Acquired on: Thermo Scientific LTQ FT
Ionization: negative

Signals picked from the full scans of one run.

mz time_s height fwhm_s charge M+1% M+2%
503.092 381 1.8e4 9 - - -
749.200 381 1.5e4 7 - - -
659.169 381 1.5e4 7 - - -
696.104 381 1.4e4 7 - - -
457.015 381 1.2e4 12 - - -
779.107 382 4.4e4 7 - - -
743.096 382 3.7e4 6 - - -
499.131 382 3.3e4 7 - - -
987.247 382 3.2e4 6 - - -
1101.200 382 2.8e4 6 - - -
589.094 382 2.3e4 6 - - -
763.134 382 2.3e4 7 - - -
670.194 382 2.1e4 9 - - -
359.057 382 2.1e4 9 - - -
585.109 382 2.0e4 10 - - -
717.105 382 2.0e4 6 - - -
665.139 382 1.8e4 7 - - -
714.188 382 1.5e4 7 - - -
792.139 382 1.5e4 6 - - -
637.081 382 1.1e4 10 - - -
589.164 382 8.2e3 10 - - -
367.088 384 3.8e4 9 - - -
625.103 384 2.9e4 6 - - -
909.239 384 2.8e4 6 - - -
541.053 384 2.5e4 7 - - -
217.035 384 2.1e4 9 - - -
1063.243 384 2.1e4 6 - - -
703.158 384 2.0e4 6 - - -
1023.249 384 1.9e4 6 - - -
581.113 384 1.8e4 7 - - -
861.193 384 1.7e4 6 - - -
543.050 384 1.5e4 6 - - -
629.098 384 1.3e4 9 - - -
223.431 384 1.2e4 13 - - -
363.034 384 1.2e4 7 - - -
405.045 384 1.1e4 9 - - -
211.001 384 1.1e4 7 - - -
542.115 385 4.1e4 6 - - -
411.079 385 2.5e4 10 - - -
460.028 385 1.8e4 4 - - -
445.120 385 1.5e4 9 - - -
385.099 385 1.4e4 10 - - -
303.012 385 1.2e4 9 - - -
607.175 385 9.6e3 13 - - -
348.102 385 7.0e3 16 - - -
835.202 387 3.6e4 6 - - -
531.121 387 1.5e4 7 - - -
515.056 388 3.4e4 11 - - -
383.084 388 1.3e4 11 - - -
220.959 388 1.2e4 26 - - -
390.035 393 4.1e4 5 - - -
529.071 393 3.5e4 8 - - -
474.111 393 2.8e4 8 - - -
568.094 393 2.3e4 7 - - -
837.213 393 2.0e4 10 - - -
191.024 393 4.8e3 10 - - -
869.218 395 3.7e4 8 - - -
656.125 396 2.4e4 8 - - -
913.357 396 2.4e4 6 - - -
173.009 396 1.3e4 11 - - -
1105.382 398 1.3e4 6 - - -
908.213 400 1.3e4 13 - - -
997.084 400 1.2e4 10 - - -
1012.315 400 9.8e3 11 - - -
570.161 400 9.4e3 10 - - -
627.985 401 3.9e4 11 1 39 -
789.084 401 3.2e4 10 - - -
725.163 401 1.3e4 9 - - -
288.987 401 1.0e4 29 - - -
920.116 401 9.0e3 6 - - -
821.019 401 8.7e3 8 - - -
711.008 403 4.2e4 13 1 19 9
843.011 403 2.9e4 11 - - -
444.968 403 2.0e4 14 - - -
569.172 403 1.1e4 12 - - -
997.445 403 8.5e3 9 - - -
827.038 404 4.0e4 12 1 25 -
695.034 404 2.4e4 12 1 20 -
811.065 404 2.2e4 12 1 30 -
1019.066 404 1.9e4 9 - - -
503.006 404 1.8e4 22 - - -
1035.040 404 1.6e4 8 - - -
446.967 404 8.5e3 11 - - -
451.050 404 7.3e3 8 - - -
925.014 404 7.2e3 9 - - -
1057.021 404 5.1e3 12 - - -
619.038 406 2.5e4 24 1 18 -
518.980 406 2.4e4 20 - - -
763.120 406 2.0e4 19 1 24 -
1021.350 406 1.9e4 27 1 50 -
435.958 406 1.8e4 24 - - -
747.146 406 1.5e4 17 - - -
805.418 406 1.4e4 30 - - -
783.204 406 1.4e4 14 - - -
732.991 406 1.2e4 12 - - -
748.966 406 9.6e3 5 - - -
849.022 406 9.6e3 23 1 29 -
672.969 406 8.3e3 14 - - -
857.968 406 6.3e3 9 - - -
940.987 406 6.2e3 9 - - -
407.005 406 5.6e3 8 - - -
845.012 406 5.0e3 6 - - -
864.996 407 1.6e4 16 - - -
458.959 407 1.2e4 28 - - -
572.184 407 8.8e3 17 - - -
631.115 407 5.7e3 17 - - -
442.985 409 1.9e4 33 - - -
427.011 409 8.2e3 36 - - -
358.018 409 7.3e3 18 - - -
825.003 410 6.8e3 11 - - -
1041.053 410 5.2e3 8 - - -
331.104 410 5.0e3 29 - - -
365.036 412 1.8e4 13 - - -
809.029 412 9.0e3 13 - - -
677.024 412 5.0e3 14 - - -
463.014 412 5.0e3 13 - - -
595.021 414 3.6e4 13 1 22 8
579.046 414 2.9e4 14 1 21 -
402.992 414 2.1e4 13 - - -
617.002 414 1.6e4 14 - - -
632.977 414 9.4e3 14 - - -
308.099 414 7.8e3 19 - - -
342.044 414 7.4e3 14 - - -
787.047 414 6.5e3 11 - - -
561.034 414 6.3e3 21 - - -
656.995 414 5.1e3 22 - - -
387.018 415 2.0e4 16 - - -
577.008 415 1.1e4 25 1 21 -
692.998 415 7.7e3 11 - - -
424.974 415 4.7e3 15 - - -
362.998 417 1.7e4 47 - - -
601.028 417 7.4e3 13 - - -
326.943 417 6.4e3 29 - - -
179.056 420 1.2e4 68 - - -
347.024 422 1.7e4 72 1 13 -
310.969 422 6.1e3 33 - - -
540.963 423 5.2e3 24 - - -
565.049 423 5.1e3 47 - - -
387.115 429 9.6e3 61 - - -
218.962 433 1.9e4 132 1 9 69
391.033 437 1.1e4 18 - - -
399.026 445 4.7e3 82 - - -
643.175 451 1.2e4 24 1 29 -
515.057 453 5.9e3 15 - - -
323.029 455 2.7e4 15 1 10 -
321.083 455 1.5e4 60 1 13 -
455.105 460 4.9e3 33 1 16 -
747.413 464 6.3e3 46 - - -
289.018 466 8.3e3 37 - - -
304.992 466 6.0e3 39 - - -
1145.694 475 1.9e4 111 - - -
308.045 480 9.7e3 41 1 11 -
605.195 482 2.1e4 18 1 24 -
322.045 484 9.4e3 19 - - -
288.084 484 5.1e3 19 - - -
629.185 489 5.9e3 33 1 30 -
1146.697 492 1.4e4 111 1 35 12
405.029 494 1.5e4 20 1 10 -
421.003 496 7.0e3 20 - - -
441.027 496 6.2e3 19 - - -
419.045 498 3.6e4 14 1 13 -
435.019 498 1.6e4 17 1 13 7
288.997 498 6.6e3 44 - - -
457.001 498 5.9e3 17 - - -
663.046 498 5.8e3 12 1 26 -
647.070 498 5.6e3 14 - - -
173.009 498 5.5e3 28 - - -
433.061 500 3.6e4 26 1 15 4
205.035 500 3.3e4 33 1 7 -
449.035 500 1.8e4 23 1 14 -
411.079 500 1.3e4 21 1 15 -
1035.368 502 5.4e3 33 - - -
273.023 504 1.1e4 43 - - -
538.084 504 1.1e4 19 1 18 -
554.146 504 1.1e4 41 1 28 -
619.174 504 7.0e3 19 - - -
819.435 504 6.0e3 36 1 46 -
381.068 506 7.5e3 15 - - -
403.050 506 4.9e3 17 - - -
574.082 508 1.3e4 15 1 20 -
576.128 508 5.3e3 43 1 24 -
522.089 508 5.2e3 11 - - -
448.985 508 5.1e3 43 1 25 -
392.062 511 9.5e3 17 1 14 -
446.988 511 8.1e3 46 - - -
414.044 511 7.3e3 15 - - -
590.056 511 6.5e3 20 - - -
566.027 511 5.9e3 15 1 16 62
693.121 511 5.6e3 15 1 31 -
264.968 513 6.1e3 114 - - -
875.330 520 2.3e4 111 1 37 -
286.950 520 5.1e3 46 1 10 -
662.104 522 2.3e4 15 1 21 4
868.148 522 4.8e3 15 1 25 -
659.397 525 2.2e4 113 1 37 3
337.078 525 6.8e3 15 - - -
348.103 530 1.9e4 113 - - -
394.109 530 9.6e3 111 - - -
243.063 530 5.4e3 11 - - -
416.091 533 5.4e3 36 1 18 -
